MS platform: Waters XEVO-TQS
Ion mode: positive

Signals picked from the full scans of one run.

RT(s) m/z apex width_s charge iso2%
215 150.253 1.6e7 54 - -
215 149.804 1.5e7 54 - -
215 149.740 1.4e7 51 - -
215 832.242 1.1e7 57 - -
218 150.125 1.8e7 54 - -
218 150.189 1.7e7 54 - -
218 831.794 1.7e7 57 - -
218 758.507 1.6e7 63 - -
218 832.050 1.6e7 57 - -
218 831.986 1.6e7 60 - -
218 760.043 1.5e7 63 - -
218 832.690 1.5e7 57 - -
218 831.858 1.5e7 57 - -
218 759.147 1.5e7 82 - -
218 831.922 1.5e7 63 - -
218 759.787 1.5e7 66 - -
218 759.979 1.4e7 60 - -
218 150.317 1.4e7 54 - -
218 832.114 1.4e7 57 - -
218 832.818 1.4e7 51 - -
218 831.730 1.4e7 60 - -
218 832.754 1.3e7 57 - -
218 832.306 1.3e7 57 - -
218 831.666 1.3e7 54 - -
218 832.434 1.3e7 60 - -
218 832.178 1.2e7 54 - -
218 832.370 1.2e7 57 - -
218 831.602 1.2e7 57 - -
218 832.882 1.2e7 57 - -
218 833.010 1.2e7 57 - -
218 831.538 1.2e7 54 - -
218 832.626 1.2e7 22 - -
218 833.586 1.2e7 22 - -
218 833.202 1.1e7 32 - -
218 832.498 1.1e7 51 - -
218 831.474 1.0e7 54 - -
218 833.138 9.9e6 32 - -
221 458.303 1.3e8 389 - -
221 757.803 2.1e7 70 - -
221 758.187 1.9e7 76 - -
221 758.571 1.5e7 73 - -
221 757.483 1.5e7 73 - -
221 759.531 1.5e7 66 - -
221 758.443 1.4e7 79 - -
221 683.490 1.4e7 79 - -
221 759.595 1.4e7 76 - -
221 759.339 1.4e7 82 - -
221 759.211 1.3e7 82 - -
221 759.403 1.3e7 79 - -
221 759.851 1.3e7 63 - -
221 684.899 1.3e7 70 - -
221 685.923 1.3e7 63 - -
221 759.723 1.2e7 111 - -
221 685.731 1.2e7 22 - -
221 685.667 1.1e7 16 - -
221 685.795 1.0e7 89 - -
221 401.779 1.0e7 357 - -
221 685.411 1.0e7 32 - -
253 180.855 1.5e7 114 - -
256 139.945 3.5e7 47 - -
256 139.881 3.3e7 54 - -
256 140.201 3.2e7 54 - -
256 139.753 3.0e7 47 - -
256 139.689 2.5e7 70 - -
256 140.265 2.4e7 47 - -
256 139.625 2.1e7 54 - -
256 180.919 2.1e7 44 - -
256 181.111 1.8e7 54 - -
256 180.983 1.8e7 57 - -
256 139.561 1.8e7 44 - -
256 181.047 1.7e7 92 - -
256 180.727 1.7e7 51 - -
256 180.791 1.6e7 54 - -
256 140.329 1.5e7 54 - -
256 180.663 1.5e7 66 - -
259 140.073 3.2e7 51 - -
259 140.009 3.1e7 51 - -
259 140.137 3.1e7 51 - -
259 139.817 2.9e7 63 - -
259 180.599 1.3e7 41 - -
263 181.175 1.8e7 44 - -
263 181.239 1.6e7 51 - -
263 181.303 1.2e7 85 - -
373 758.955 1.0e7 212 - -
376 798.383 1.1e7 332 - -
386 758.123 1.0e7 231 - -
399 757.867 1.1e7 237 - -
402 758.379 1.0e7 228 - -
440 666.656 1.1e7 250 - -
446 666.528 1.2e7 310 - -
449 622.362 1.8e7 297 - -
449 666.144 1.7e7 307 - -
449 490.437 1.5e7 285 - -
452 622.490 1.5e7 304 - -
452 665.824 1.3e7 288 - -
452 753.834 1.1e7 278 - -
452 540.430 1.1e7 92 - -
456 578.388 1.7e7 323 - -
456 666.080 1.7e7 323 - -
456 489.861 1.7e7 316 - -
462 621.914 1.8e7 323 - -
462 490.181 1.8e7 310 - -
462 621.850 1.8e7 335 - -
462 446.397 1.2e7 310 - -
462 621.658 1.2e7 288 - -
462 622.618 1.2e7 256 - -
462 622.682 1.2e7 256 - -
462 754.218 1.2e7 348 - -
462 798.319 1.2e7 266 - -
462 753.898 1.1e7 275 - -
465 622.042 2.1e7 272 - -
465 622.106 2.0e7 272 - -
465 533.965 1.8e7 329 - -
465 622.426 1.8e7 310 - -
465 621.722 1.4e7 301 - -
465 446.269 1.3e7 316 - -
468 578.260 1.9e7 335 - -
468 578.324 1.9e7 304 - -
468 533.837 1.8e7 304 - -
468 534.477 1.6e7 253 - -
468 710.054 1.5e7 563 - -
468 446.013 1.5e7 294 - -
468 533.645 1.1e7 285 - -
475 578.452 1.6e7 266 - -
475 446.077 1.4e7 316 - -
475 798.127 1.2e7 275 - -
475 665.696 1.1e7 316 - -
478 117.857 2.3e7 250 - -
478 117.729 1.8e7 209 - -
478 753.962 1.2e7 301 - -
478 710.438 1.2e7 304 - -
478 710.502 1.2e7 301 - -
481 118.241 3.2e7 231 - -
481 117.985 2.8e7 225 - -
481 118.113 2.8e7 225 - -
481 118.049 2.8e7 218 - -
481 118.177 2.7e7 250 - -
481 117.921 2.6e7 221 - -
481 118.305 2.4e7 253 - -
481 117.793 2.3e7 174 - -
481 118.369 1.9e7 231 - -
481 534.413 1.8e7 304 - -
481 490.117 1.7e7 316 - -
481 577.684 1.3e7 288 - -
481 117.665 1.3e7 237 - -
481 490.501 1.2e7 332 - -
481 118.433 1.2e7 161 - -
484 577.876 1.9e7 263 - -
484 490.245 1.8e7 326 - -
484 709.990 1.7e7 414 - -
484 665.888 1.6e7 310 - -
484 490.309 1.6e7 307 - -
484 710.374 1.5e7 323 - -
484 710.566 1.1e7 329 - -
484 577.620 1.1e7 174 - -
487 578.196 2.1e7 326 - -
487 621.978 1.9e7 313 - -
487 710.118 1.6e7 446 - -
487 578.516 1.5e7 310 - -
487 709.925 1.4e7 611 - -
487 709.798 1.2e7 332 - -
490 534.285 2.0e7 297 - -
490 577.940 1.9e7 294 - -
490 666.208 1.6e7 313 - -
490 709.862 1.4e7 563 - -
490 578.580 1.3e7 272 - -
490 709.733 1.1e7 326 - -
494 534.349 1.9e7 297 - -
494 666.016 1.6e7 313 - -
497 665.952 1.5e7 323 - -
497 710.182 1.5e7 465 - -
497 754.154 1.2e7 335 - -
497 753.770 1.0e7 199 - -
500 533.901 1.8e7 373 - -
500 489.925 1.7e7 323 - -
500 490.373 1.6e7 332 - -
500 534.541 1.3e7 253 - -
500 797.999 1.2e7 237 - -
500 754.410 1.1e7 282 - -
503 798.255 1.1e7 278 - -
506 149.932 2.8e7 104 - -
506 150.253 2.5e7 120 - -
506 149.740 2.2e7 108 - -
506 665.760 1.3e7 342 - -
506 798.063 1.0e7 266 - -
509 150.189 2.4e7 114 - -
509 149.804 2.4e7 114 - -
509 149.676 1.6e7 104 - -
509 490.565 1.0e7 266 - -
512 622.234 2.0e7 294 - -
512 578.068 1.9e7 361 - -
512 621.786 1.7e7 313 - -
516 578.644 1.1e7 263 - -
516 534.605 1.1e7 278 - -
519 490.053 1.7e7 329 - -
519 666.336 1.6e7 335 - -
519 489.797 1.5e7 345 - -
519 666.400 1.5e7 320 - -
519 666.464 1.4e7 263 - -
519 489.733 1.3e7 275 - -
519 445.885 1.3e7 310 - -
519 666.592 1.1e7 266 - -
522 150.125 2.7e7 123 - -
522 150.060 2.6e7 117 - -
522 534.221 2.1e7 304 - -
522 534.029 1.9e7 320 - -
522 666.272 1.8e7 345 - -
522 489.989 1.7e7 291 - -
522 710.310 1.4e7 354 - -
522 533.709 1.4e7 313 - -
522 446.461 1.0e7 263 - -
525 534.157 2.1e7 282 - -
525 534.093 2.0e7 301 - -
525 622.298 1.9e7 301 - -
525 754.090 1.2e7 326 - -
525 754.346 1.2e7 307 - -
525 445.821 1.1e7 278 - -
528 622.170 2.0e7 294 - -
528 578.004 2.0e7 320 - -
528 577.748 1.6e7 310 - -
528 798.191 1.2e7 231 - -
528 445.757 1.1e7 272 - -
531 149.996 2.6e7 108 - -
531 149.868 2.5e7 98 - -
531 533.773 1.6e7 307 - -
531 446.141 1.5e7 272 - -
535 578.132 2.1e7 323 - -
535 446.333 1.3e7 278 - -
535 754.026 1.3e7 320 - -
535 445.949 1.3e7 320 - -
535 754.282 1.3e7 285 - -
535 622.554 1.2e7 285 - -
535 754.474 1.0e7 307 - -
535 149.612 1.0e7 82 - -
538 150.381 2.0e7 104 - -
538 577.812 1.6e7 285 - -
538 710.246 1.5e7 481 - -
538 446.205 1.4e7 288 - -
541 150.317 2.5e7 114 - -
541 150.445 1.3e7 98 - -
544 489.669 1.1e7 291 - -
547 359.594 1.0e7 44 - -
557 683.682 4.3e7 187 - -
557 684.066 4.1e7 187 - -
557 684.130 4.1e7 180 - -
557 683.618 3.7e7 193 - -
557 684.322 3.3e7 196 - -
557 683.554 3.2e7 199 - -
557 684.450 3.2e7 190 - -
557 684.706 3.2e7 183 - -
557 685.091 2.8e7 193 - -
557 684.579 2.8e7 202 - -
557 684.899 2.7e7 193 - -
557 683.426 2.6e7 190 - -
557 685.923 2.4e7 196 - -
557 685.411 2.4e7 183 - -
557 685.283 2.3e7 193 - -
557 685.731 2.3e7 187 - -
557 686.243 1.7e7 190 - -
557 686.371 1.6e7 231 - -
557 683.362 1.4e7 225 - -
557 686.435 1.3e7 310 - -
557 686.755 1.3e7 13 - -
557 686.499 1.3e7 183 - -
557 686.819 1.1e7 19 - -
557 686.691 1.0e7 22 - -
557 686.883 1.0e7 13 - -
557 487.877 1.0e7 35 - -
560 686.563 1.3e7 13 - -
560 798.575 1.3e7 345 - -
560 798.703 1.3e7 25 - -
560 798.447 1.2e7 297 - -
560 761.835 1.1e7 13 - -
560 487.941 1.0e7 28 - -
563 757.867 7.5e7 19 - -
563 757.739 7.4e7 19 - -
563 757.931 7.2e7 19 - -
563 757.803 7.2e7 22 - -
563 757.995 7.2e7 19 - -
563 758.059 7.1e7 19 - -
563 757.675 6.9e7 19 - -
563 758.187 6.5e7 19 - -
563 758.315 6.5e7 19 - -
563 758.123 6.3e7 19 - -
563 757.611 6.3e7 19 - -
563 759.019 6.0e7 19 - -
563 757.547 5.9e7 19 - -
563 758.443 5.8e7 19 - -
563 758.379 5.8e7 19 - -
563 758.251 5.7e7 22 - -
563 758.699 5.7e7 19 - -
563 758.571 5.6e7 22 - -
563 758.507 5.5e7 19 - -
563 758.955 5.4e7 19 - -
563 758.763 5.4e7 19 - -
563 758.827 5.3e7 19 - -
563 759.147 5.2e7 19 - -
563 758.891 5.2e7 19 - -
563 758.635 5.0e7 19 - -
563 757.483 5.0e7 19 - -
563 759.339 4.9e7 19 - -
563 760.107 4.8e7 19 - -
563 759.083 4.8e7 22 - -
563 759.787 4.7e7 19 - -
563 759.403 4.7e7 19 - -
563 759.275 4.7e7 19 - -
563 759.915 4.7e7 19 - -
563 759.851 4.7e7 19 - -
563 759.211 4.7e7 19 - -
563 759.979 4.7e7 19 - -
563 759.659 4.6e7 19 - -
563 759.531 4.5e7 19 - -
563 759.723 4.5e7 19 - -
563 759.467 4.5e7 22 - -
563 760.043 4.5e7 19 - -
563 759.595 4.2e7 19 - -
563 757.419 3.8e7 19 - -
563 760.235 3.7e7 19 - -
563 760.171 3.7e7 19 - -
563 760.299 3.4e7 19 - -
563 760.363 3.3e7 22 - -
563 757.355 3.1e7 19 - -
563 760.427 3.0e7 19 - -
563 760.491 2.7e7 19 - -
563 760.619 2.7e7 19 - -
563 761.003 2.6e7 19 - -
563 760.875 2.5e7 19 - -
563 760.555 2.5e7 19 - -
563 760.683 2.5e7 22 - -
563 760.747 2.3e7 19 - -
563 760.939 2.3e7 19 - -
563 761.067 2.1e7 19 - -
563 760.811 2.1e7 19 - -
563 761.195 2.0e7 25 - -
563 761.131 1.9e7 19 - -
563 761.323 1.7e7 13 - -
563 761.259 1.7e7 19 - -
563 757.291 1.7e7 13 - -
563 761.451 1.6e7 16 - -
563 761.387 1.5e7 16 - -
563 798.511 1.4e7 301 - -
563 761.771 1.3e7 13 - -
563 798.767 1.3e7 16 - -
563 761.515 1.3e7 13 - -
563 761.707 1.2e7 13 - -
563 798.959 1.2e7 13 - -
563 799.023 1.1e7 22 - -
563 798.831 1.1e7 19 - -
563 798.895 1.0e7 22 - -
563 798.639 1.0e7 174 - -
566 542.414 1.2e7 19 - -
566 542.222 1.1e7 35 - -
569 831.794 4.1e7 22 - -
569 831.922 4.0e7 16 - -
569 831.666 3.7e7 19 - -
569 832.114 3.6e7 22 - -
569 832.178 3.6e7 22 - -
569 831.730 3.6e7 22 - -
569 831.858 3.6e7 22 - -
569 832.050 3.5e7 22 - -
569 832.370 3.4e7 16 - -
569 832.242 3.3e7 22 - -
569 832.882 3.3e7 19 - -
569 831.986 3.3e7 22 - -
569 832.498 3.3e7 19 - -
569 832.690 3.2e7 22 - -
569 832.946 3.2e7 19 - -
569 833.010 3.2e7 19 - -
569 832.306 3.1e7 22 - -
569 832.434 3.1e7 19 - -
569 832.818 3.1e7 22 - -
569 833.202 3.1e7 19 - -
569 833.714 3.1e7 19 - -
569 831.602 3.0e7 22 - -
569 831.538 3.0e7 19 - -
569 832.754 3.0e7 19 - -
569 833.330 3.0e7 19 - -
569 831.474 3.0e7 19 - -
569 832.626 2.9e7 22 - -
569 833.074 2.8e7 19 - -
569 833.970 2.8e7 19 - -
569 833.522 2.8e7 22 - -
569 833.138 2.7e7 22 - -
569 832.562 2.7e7 22 - -
569 833.458 2.7e7 22 - -
569 833.266 2.7e7 22 - -
569 833.394 2.6e7 19 - -
569 833.650 2.6e7 19 - -
569 833.842 2.6e7 22 - -
569 831.410 2.6e7 16 - -
569 834.162 2.5e7 19 - -
569 833.586 2.4e7 19 - -
569 833.906 2.4e7 19 - -
569 834.098 2.4e7 19 - -
569 834.034 2.2e7 19 - -
569 834.226 2.2e7 19 - -
569 834.290 2.2e7 22 - -
569 834.354 2.1e7 16 - -
569 834.418 1.9e7 19 - -
569 834.482 1.8e7 16 - -
